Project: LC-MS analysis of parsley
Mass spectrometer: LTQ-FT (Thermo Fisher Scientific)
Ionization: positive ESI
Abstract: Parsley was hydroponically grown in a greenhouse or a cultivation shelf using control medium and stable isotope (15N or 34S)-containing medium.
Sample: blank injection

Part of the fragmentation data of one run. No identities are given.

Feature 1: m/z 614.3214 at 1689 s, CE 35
msms:
  211.9706: 52
  479.1094: 28
  531.0224: 6
  543.6474: 9
  572.7579: 61
  580.9404: 26
  589.6931: 10
  594.8908: 47
  595.6835: 56
  597.1563: 28
  597.8076: 20
  603.4962: 100
  611.3934: 47
  612.5402: 16

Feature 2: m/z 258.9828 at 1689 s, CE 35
msms:
  217.9098: 100
  241.1662: 6

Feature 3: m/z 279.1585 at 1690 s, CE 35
msms:
  148.9516: 39
  167.0356: 18
  204.9566: 100
  237.1787: 11
  238.0034: 30
  242.9965: 4
  251.0721: 4
  261.3077: 5

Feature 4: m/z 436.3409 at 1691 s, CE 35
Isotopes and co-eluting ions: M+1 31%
msms:
  149.0572: 4
  260.8055: 3
  278.9264: 4
  391.1745: 100
  394.7998: 3
  417.7838: 3
  418.8409: 3

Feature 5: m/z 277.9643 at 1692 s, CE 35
msms:
  177.2184: 3
  220.1721: 4
  231.2523: 5
  235.2260: 100
  237.0414: 42
  246.2887: 3
  248.9899: 4
  254.9244: 8
  259.1000: 6
  259.9805: 6

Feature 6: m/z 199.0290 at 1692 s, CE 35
msms:
  66.9437: 6
  69.0247: 12
  72.0131: 7
  79.0040: 8
  81.0228: 16
  83.0322: 35
  86.0609: 8
  92.9280: 20
  95.0769: 16
  97.0612: 37
  100.0794: 10
  106.9964: 25
  111.0283: 32
  114.1118: 17
  125.1228: 10
  128.0872: 12
  135.1363: 5
  156.2056: 6
  157.9613: 100
  163.1209: 9
  180.1955: 8
  181.1122: 8

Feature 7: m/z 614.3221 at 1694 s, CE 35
msms:
  499.9590: 13
  514.0291: 15
  551.4900: 42
  553.0961: 100
  568.2444: 16
  569.8378: 32
  573.3221: 48
  577.0429: 26
  577.9495: 39
  583.6136: 67
  584.8153: 13
  586.9196: 13
  589.6430: 8
  596.1212: 20
  598.8495: 14
  599.9130: 55

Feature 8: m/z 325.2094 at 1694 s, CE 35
msms:
  268.1642: 49
  269.1990: 100

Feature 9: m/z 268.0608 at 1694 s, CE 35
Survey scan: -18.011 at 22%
msms:
  184.8390: 3
  212.0378: 100
  224.0850: 3
  226.9168: 20
  239.9510: 5
  245.0401: 3
  249.2893: 5
  250.0191: 17
  252.0934: 4

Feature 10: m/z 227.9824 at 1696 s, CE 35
msms:
  186.8441: 100
  209.8988: 4

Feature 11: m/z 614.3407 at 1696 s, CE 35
msms:
  275.0923: 23
  476.7768: 16
  507.6862: 9
  512.2067: 24
  540.2436: 35
  557.2571: 25
  567.8211: 16
  570.3901: 39
  572.5289: 100
  573.2809: 31
  577.2596: 7
  588.7203: 20
  595.4641: 44
  596.1732: 12
  596.8216: 7
  600.0005: 20
  602.4445: 38

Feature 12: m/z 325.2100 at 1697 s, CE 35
msms:
  213.1745: 3
  268.1525: 47
  269.1820: 100

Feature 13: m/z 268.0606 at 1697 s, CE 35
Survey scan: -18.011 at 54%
msms:
  212.1446: 100
  227.0170: 40
  250.1947: 15
  268.0621: 7

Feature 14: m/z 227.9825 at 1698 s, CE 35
msms:
  186.8651: 100
  209.8810: 3

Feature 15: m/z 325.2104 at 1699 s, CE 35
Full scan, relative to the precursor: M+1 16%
msms:
  268.1911: 46
  269.2041: 100

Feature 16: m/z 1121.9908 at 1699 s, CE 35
msms:
  321.9668: 4
  414.1638: 4
  765.9536: 4
  778.1292: 30
  790.2141: 7
  878.1912: 26
  879.1917: 4
  880.2537: 5
  890.1382: 13
  891.0811: 6
  990.1276: 100
  991.2350: 8

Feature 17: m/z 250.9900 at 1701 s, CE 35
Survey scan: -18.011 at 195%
msms:
  98.8679: 6
  117.0024: 11
  136.0432: 7
  139.1310: 6
  151.0949: 4
  155.0309: 3
  172.8351: 6
  175.0883: 43
  176.1254: 3
  179.9751: 11
  181.0631: 7
  194.9727: 22
  204.8096: 4
  208.9546: 25
  210.0240: 87
  222.8257: 9
  226.8716: 11
  227.7629: 10
  233.0940: 100
  233.9501: 4
  234.9070: 16
  236.1488: 7

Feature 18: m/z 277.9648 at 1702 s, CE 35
msms:
  161.0576: 4
  220.0714: 3
  231.8658: 4
  235.1834: 100
  236.1853: 21
  236.9931: 52
  259.0823: 5
  260.1075: 21

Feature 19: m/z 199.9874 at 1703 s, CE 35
msms:
  158.8524: 100

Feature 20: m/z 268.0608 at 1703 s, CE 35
msms:
  212.1673: 100
  226.1071: 4
  226.9553: 28
  250.1857: 15
  252.0829: 12

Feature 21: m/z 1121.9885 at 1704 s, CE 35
msms:
  555.1968: 4
  636.1631: 3
  655.1751: 4
  766.3945: 5
  778.0586: 14
  789.9642: 4
  878.0139: 20
  879.0544: 8
  880.3036: 3
  890.1631: 30
  970.3187: 3
  990.2251: 100
  991.2832: 11

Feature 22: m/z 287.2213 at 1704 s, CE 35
msms:
  125.1354: 4
  146.9182: 8
  157.1189: 5
  160.8291: 4
  163.0476: 10
  171.1601: 3
  187.1862: 17
  188.2345: 4
  188.9598: 7
  199.0325: 9
  222.8601: 19
  225.0119: 17
  227.1951: 7
  230.9336: 6
  242.9755: 8
  245.8365: 100
  248.9969: 9
  259.0312: 11
  264.8972: 9
  268.7700: 80
  271.2009: 5
  277.9500: 12

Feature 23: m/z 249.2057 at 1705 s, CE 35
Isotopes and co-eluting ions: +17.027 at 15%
msms:
  101.0351: 8
  114.9406: 31
  117.0049: 8
  172.9267: 100
  174.9841: 13
  193.0809: 5
  220.9360: 4
  230.9666: 11

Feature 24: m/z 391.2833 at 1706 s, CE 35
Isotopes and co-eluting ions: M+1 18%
msms:
  148.9729: 100
  150.0182: 53
  166.8275: 32
  241.2904: 5
  256.1347: 5
  279.3191: 8
  280.1499: 15
  303.0403: 3
  320.0499: 11
  347.7654: 7
  364.0722: 5
  365.9692: 5
  374.3642: 36
  375.1328: 6

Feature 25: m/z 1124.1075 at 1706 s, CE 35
msms:
  779.1483: 19
  891.8643: 56
  990.7793: 100
  993.0386: 9
  1070.5380: 46

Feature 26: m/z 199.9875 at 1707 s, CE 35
msms:
  158.8823: 100

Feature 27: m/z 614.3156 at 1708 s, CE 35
msms:
  373.2317: 7
  523.9731: 10
  539.6473: 20
  548.0737: 23
  549.7965: 9
  565.8842: 17
  570.8931: 24
  573.1374: 16
  577.9133: 7
  588.7838: 11
  595.7764: 100
  597.6075: 26
  598.6256: 46

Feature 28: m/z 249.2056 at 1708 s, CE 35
msms:
  100.9495: 4
  114.8622: 37
  117.0039: 10
  172.9653: 100
  174.9728: 4
  193.0207: 7
  208.9972: 4
  231.0913: 22

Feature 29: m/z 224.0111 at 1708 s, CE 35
msms:
  138.0854: 5
  139.0444: 4
  148.9417: 4
  152.0910: 6
  153.0918: 19
  154.0820: 3
  159.1036: 3
  165.0223: 7
  182.9690: 100
  193.1301: 4
  195.2285: 7
  195.9673: 4
  200.8150: 10
  204.1862: 5
  205.0646: 6
  206.0983: 15
  207.1016: 53
  208.0087: 22
  209.2110: 6
  209.9943: 3

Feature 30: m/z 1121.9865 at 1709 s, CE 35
msms:
  470.0413: 6
  553.5729: 8
  604.3863: 5
  624.0317: 4
  666.0659: 3
  678.2065: 3
  724.2070: 4
  759.4206: 4
  766.0813: 6
  767.1335: 11
  777.9603: 27
  779.0811: 21
  878.1652: 22
  879.0906: 25
  889.5432: 4
  890.2344: 31
  891.1194: 3
  970.4397: 6
  989.6904: 31
  990.3206: 100

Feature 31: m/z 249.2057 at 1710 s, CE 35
msms:
  100.8637: 7
  117.0016: 17
  132.9229: 3
  173.0929: 100
  175.0624: 12
  203.0805: 10
  207.8358: 5
  231.0110: 12

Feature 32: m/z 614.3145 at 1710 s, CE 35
msms:
  235.0933: 10
  405.1271: 5
  443.0939: 8
  465.2220: 17
  527.9387: 20
  551.0308: 6
  567.6339: 64
  569.0956: 8
  571.0698: 27
  573.1744: 5
  575.9460: 6
  590.7202: 5
  595.7598: 100
  596.9777: 36
  599.8326: 9
  604.7885: 31
  605.9560: 55
  609.3315: 9

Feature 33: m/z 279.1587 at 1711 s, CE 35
msms:
  149.0016: 38
  167.0608: 27
  201.0527: 5
  204.9604: 100
  223.0623: 3
  237.8558: 48
  251.0807: 5
  255.3181: 3

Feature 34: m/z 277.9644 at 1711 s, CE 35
msms:
  217.2220: 3
  235.1756: 100

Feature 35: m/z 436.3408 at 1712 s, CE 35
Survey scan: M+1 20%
msms:
  148.8315: 4
  279.0662: 3
  390.9425: 100
  394.9471: 3

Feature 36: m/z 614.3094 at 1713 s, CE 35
msms:
  512.0378: 13
  558.1666: 44
  567.8990: 100
  568.7260: 13
  572.8088: 41
  577.8928: 10
  582.1749: 16
  594.0212: 7
  595.9356: 10
  597.0001: 9
  601.6071: 33
  610.6261: 19

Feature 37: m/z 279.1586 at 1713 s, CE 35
msms:
  148.9817: 37
  166.9897: 27
  201.0278: 4
  205.0207: 100
  238.0617: 21
  255.8475: 7
  260.8194: 8

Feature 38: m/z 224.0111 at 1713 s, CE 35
msms:
  137.1224: 3
  139.1246: 5
  153.0058: 27
  153.9810: 5
  165.0234: 5
  167.1050: 8
  178.2077: 13
  179.9332: 5
  181.1301: 8
  182.9017: 100
  194.9465: 5
  196.0751: 3
  200.9390: 17
  205.1720: 8
  207.0393: 52
  208.1349: 20
  209.0705: 3

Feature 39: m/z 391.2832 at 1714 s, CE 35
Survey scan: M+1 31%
msms:
  149.0711: 100
  150.1010: 70
  166.9401: 27
  168.0153: 4
  251.1281: 8
  278.2643: 11
  279.0940: 35
  279.9970: 18
  291.0842: 5
  302.9047: 8
  333.1851: 7
  346.1733: 35
  347.2372: 13
  350.7453: 21
  361.8677: 4
  366.2313: 8
  368.9503: 12
  370.4081: 7
  374.2228: 26
  374.9949: 7
  383.1353: 7
  387.8960: 6

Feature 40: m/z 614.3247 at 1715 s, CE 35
msms:
  532.1627: 24
  555.7902: 9
  567.9269: 100
  570.8391: 24
  573.7414: 6
  579.7526: 8
  595.8770: 61
  597.1156: 6
  598.7554: 10
  600.7118: 7

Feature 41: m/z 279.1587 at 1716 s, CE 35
msms:
  149.0625: 41
  166.9099: 26
  204.9826: 100
  237.9901: 26
  260.9893: 22

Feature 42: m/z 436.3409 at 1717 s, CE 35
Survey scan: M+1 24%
msms:
  390.9565: 100
  394.8672: 4

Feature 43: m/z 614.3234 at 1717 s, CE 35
msms:
  287.0781: 12
  483.9438: 25
  486.1730: 35
  515.0143: 13
  561.1994: 13
  567.9357: 39
  572.7637: 35
  585.5641: 20
  586.2651: 9
  587.6428: 29
  590.2128: 41
  596.0667: 88
  596.9484: 100

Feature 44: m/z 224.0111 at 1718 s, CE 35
msms:
  152.0714: 9
  153.0774: 17
  165.0829: 5
  178.1233: 3
  182.9163: 100
  196.1069: 6
  204.8353: 6
  205.9364: 7
  207.0706: 35
  208.1119: 26
  212.1161: 3

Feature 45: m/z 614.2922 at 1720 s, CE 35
msms:
  246.2383: 30
  273.1683: 6
  302.8289: 17
  424.1279: 9
  503.3982: 32
  506.9926: 20
  560.6990: 6
  568.6409: 6
  572.7652: 36
  577.4893: 42
  588.7991: 21
  590.9578: 100
  596.1171: 26
  596.8951: 13
  598.9516: 36
  600.1793: 17
  605.0999: 74

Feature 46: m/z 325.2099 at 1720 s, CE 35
msms:
  268.1583: 56
  269.1711: 100

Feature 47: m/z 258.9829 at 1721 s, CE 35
msms:
  184.9894: 3
  217.9929: 100
  241.1483: 7

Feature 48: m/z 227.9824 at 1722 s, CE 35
msms:
  186.9900: 100

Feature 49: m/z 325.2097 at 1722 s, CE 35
msms:
  213.0792: 3
  268.1755: 39
  269.1531: 100

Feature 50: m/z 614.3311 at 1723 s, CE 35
msms:
  476.1580: 13
  526.1602: 21
  527.7962: 30
  539.5311: 16
  543.3337: 33
  552.2756: 22
  567.7128: 19
  571.7701: 10
  572.9032: 28
  587.0077: 24
  591.9816: 24
  595.1741: 100
  595.9930: 23
  612.7297: 12

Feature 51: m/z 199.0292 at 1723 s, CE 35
msms:
  67.0581: 6
  69.0454: 21
  71.0307: 5
  71.9360: 9
  79.0251: 10
  80.9236: 22
  82.9954: 37
  85.9970: 11
  93.0193: 19
  96.9128: 40
  97.9818: 5
  100.0606: 10
  106.9907: 19
  111.0603: 27
  114.0277: 10
  121.1289: 23
  125.0718: 6
  128.0780: 12
  135.0506: 7
  139.1335: 7
  157.9501: 100
  180.9947: 11

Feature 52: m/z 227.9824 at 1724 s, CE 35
msms:
  186.9840: 100

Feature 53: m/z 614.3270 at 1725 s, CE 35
msms:
  379.4406: 10
  475.7209: 29
  521.0672: 23
  563.0812: 19
  566.0703: 69
  567.8364: 82
  569.2131: 17
  570.5623: 13
  572.9758: 11
  586.6756: 13
  591.2815: 25
  595.9536: 100
  597.0535: 35
  605.2060: 33

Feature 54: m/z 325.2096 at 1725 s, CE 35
msms:
  268.1698: 42
  269.1971: 100

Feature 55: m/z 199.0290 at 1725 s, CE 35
msms:
  66.9024: 7
  68.9529: 22
  71.0544: 7
  72.0663: 10
  79.0470: 11
  80.9868: 19
  82.9634: 51
  86.0502: 7
  93.0059: 18
  95.0137: 23
  97.0327: 39
  100.0491: 13
  107.0731: 24
  109.0679: 8
  110.9929: 36
  114.0601: 16
  120.9932: 26
  125.1180: 8
  128.0363: 10
  157.9566: 100
  180.1503: 7
  181.1464: 8

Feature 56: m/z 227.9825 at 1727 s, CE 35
msms:
  186.8857: 100

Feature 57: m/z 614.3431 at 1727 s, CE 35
msms:
  420.9814: 58
  524.7768: 7
  526.7433: 13
  554.9155: 6
  567.8766: 41
  572.8854: 3
  578.0013: 41
  584.2657: 12
  586.4302: 21
  591.4857: 33
  595.1750: 22
  596.2853: 100
  597.3701: 27

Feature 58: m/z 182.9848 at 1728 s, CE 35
msms:
  141.8691: 100

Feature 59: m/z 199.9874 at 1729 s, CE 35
msms:
  158.8961: 100

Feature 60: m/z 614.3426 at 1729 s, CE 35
msms:
  307.7490: 9
  543.8342: 5
  560.9516: 9
  567.9973: 15
  568.8329: 22
  571.2160: 37
  572.7158: 31
  576.1705: 42
  577.9345: 12
  579.2994: 15
  581.1973: 11
  586.1677: 25
  588.0577: 11
  593.2561: 26
  595.8063: 80
  597.0163: 100
  605.6226: 50
  607.7195: 25

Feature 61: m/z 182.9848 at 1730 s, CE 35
msms:
  141.8937: 100

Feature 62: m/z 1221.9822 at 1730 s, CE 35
msms:
  666.0729: 4
  766.1281: 8
  878.0149: 25
  890.0629: 9
  890.7102: 4
  978.2233: 23
  990.3231: 50
  1090.1996: 100
  1091.1959: 4

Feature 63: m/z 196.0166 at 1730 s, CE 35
msms:
  133.0089: 5
  138.0213: 100
  139.0793: 16
  151.0613: 4
  152.0035: 7
  154.9037: 68
  172.9949: 4
  178.0181: 8
